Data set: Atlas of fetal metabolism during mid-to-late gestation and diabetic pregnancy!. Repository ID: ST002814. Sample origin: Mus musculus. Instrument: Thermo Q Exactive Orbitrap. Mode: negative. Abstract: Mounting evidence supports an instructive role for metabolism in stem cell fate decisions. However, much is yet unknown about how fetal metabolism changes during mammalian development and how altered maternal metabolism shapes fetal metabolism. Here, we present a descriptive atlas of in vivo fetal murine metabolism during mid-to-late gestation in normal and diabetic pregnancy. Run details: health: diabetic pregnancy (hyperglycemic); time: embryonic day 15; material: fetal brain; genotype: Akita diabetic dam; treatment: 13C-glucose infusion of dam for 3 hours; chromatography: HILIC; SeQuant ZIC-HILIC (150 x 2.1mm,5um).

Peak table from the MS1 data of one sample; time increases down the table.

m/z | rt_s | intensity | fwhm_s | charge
220.8495 | 1125 | 3.6e4 | 23 | -
220.8005 | 1125 | 3.5e4 | 31 | -
627.6653 | 1125 | 3.4e4 | 38 | -
604.7360 | 1125 | 3.1e4 | 17 | -
718.6029 | 1125 | 3.1e4 | 41 | -
160.9340 | 1125 | 3.1e4 | 41 | -
224.8824 | 1125 | 2.8e4 | 23 | -
103.0135 | 1125 | 2.7e4 | 58 | -
240.8950 | 1125 | 2.4e4 | 23 | -
238.8968 | 1129 | 1.8e5 | 31 | -
116.9545 | 1129 | 1.8e5 | 34 | -
496.7100 | 1129 | 1.6e5 | 48 | -
520.7543 | 1129 | 1.3e5 | 31 | -
382.8429 | 1129 | 1.2e5 | 27 | -
160.9693 | 1129 | 1.1e5 | 24 | -
558.7100 | 1129 | 1.1e5 | 41 | -
72.9614 | 1129 | 9.4e4 | 17 | -
160.9412 | 1129 | 9.1e4 | 17 | -
116.9409 | 1129 | 8.1e4 | 34 | -
416.7623 | 1129 | 7.6e4 | 34 | -
203.9072 | 1129 | 5.3e4 | 31 | -
154.8923 | 1129 | 5.3e4 | 27 | -
696.6214 | 1129 | 4.6e4 | 48 | -
138.9841 | 1129 | 4.6e4 | 31 | -
284.8848 | 1129 | 4.4e4 | 34 | -
74.9725 | 1129 | 4.3e4 | 31 | -
401.7830 | 1129 | 3.8e4 | 24 | -
154.9089 | 1129 | 3.4e4 | 17 | -
222.0198 | 1129 | 3.2e4 | 38 | -
734.5777 | 1129 | 3.2e4 | 31 | -
360.8353 | 1129 | 3.1e4 | 20 | -
357.7933 | 1129 | 2.7e4 | 31 | -
536.7012 | 1129 | 2.5e4 | 38 | -
198.9226 | 1129 | 2.4e4 | 24 | -
194.9358 | 1129 | 2.4e4 | 41 | -
636.6197 | 1129 | 2.4e4 | 42 | -
818.5583 | 1129 | 2.3e4 | 48 | -
620.6460 | 1129 | 2.2e4 | 38 | -
139.9561 | 1129 | 2.0e4 | 34 | -
115.9741 | 1132 | 2.2e5 | 31 | -
